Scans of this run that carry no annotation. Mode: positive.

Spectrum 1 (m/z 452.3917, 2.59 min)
strong (>30%): 435.3664 452.3970
medium (5-30%): 239.1534 239.1472 271.9322 392.1661 271.9478
weak (<5%): 89.0614 133.0837

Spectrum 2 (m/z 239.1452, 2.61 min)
strong (>30%): 163.0806 160.9965 155.0441 170.0855 84.0847 221.1126 197.0982 84.0426 105.0365
medium (5-30%): 155.0819

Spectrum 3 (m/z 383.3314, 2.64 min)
strong (>30%): 383.3269
medium (5-30%): 322.9870 130.9312 322.9974 174.9237 256.9600
weak (<5%): 172.9790 323.2394 323.2199 88.1137 81.0707 296.1570 102.1244 282.1395 271.1487 260.9552 322.9159 121.0674 169.1039 323.1988 301.1279 278.9645 218.9478 89.1180 174.9109 365.3407 59.0651

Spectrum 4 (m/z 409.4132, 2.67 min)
strong (>30%): 409.4172 392.3530
medium (5-30%): 392.2840 291.1408 149.0266 84.0810

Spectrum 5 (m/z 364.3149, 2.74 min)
strong (>30%): 364.3146
medium (5-30%): 347.3104 329.2536 151.0960 88.1118 281.1993 89.0624 322.2099 199.9020 133.0918 262.9826
weak (<5%): 347.3256 305.2393 123.1127 260.0229 88.1177 100.1141 243.9091

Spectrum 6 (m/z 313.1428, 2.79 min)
strong (>30%): 149.0238 313.1468 91.0553 205.0881
medium (5-30%): 184.1068

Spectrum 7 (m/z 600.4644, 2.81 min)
strong (>30%): 600.4619
medium (5-30%): 415.2509
weak (<5%): 133.0883 177.1124 478.2243 334.1411 89.0618 177.1032 221.1357

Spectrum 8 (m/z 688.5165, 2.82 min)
strong (>30%): 688.5181
medium (5-30%): 503.3175 503.2950
weak (<5%): 177.1136 583.4180 671.3579 133.0873 397.2402

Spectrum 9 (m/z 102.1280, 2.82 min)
strong (>30%): 102.1293
medium (5-30%): 60.0474 60.0839

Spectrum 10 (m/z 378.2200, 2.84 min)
strong (>30%): 378.2180
medium (5-30%): 363.1901 257.9675 256.9634
weak (<5%): 318.0142 123.1179 279.0922 182.0970 361.2718 297.0182 295.1839 201.0471 361.1779 181.0883

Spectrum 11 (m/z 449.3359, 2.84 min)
strong (>30%): 449.3361 59.0638
medium (5-30%): 348.1539 240.9436
weak (<5%): 282.9331

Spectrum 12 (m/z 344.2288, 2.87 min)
strong (>30%): 327.0786 327.0059 174.9928 98.9854
medium (5-30%): 250.9984 215.0272 233.0356 327.2071 152.0643
weak (<5%): 327.1895

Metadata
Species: Homo sapiens
Material: subcutaneous adipose tissue
Method: QTOF positive mode
Treatment: before acute exercise
Dataset: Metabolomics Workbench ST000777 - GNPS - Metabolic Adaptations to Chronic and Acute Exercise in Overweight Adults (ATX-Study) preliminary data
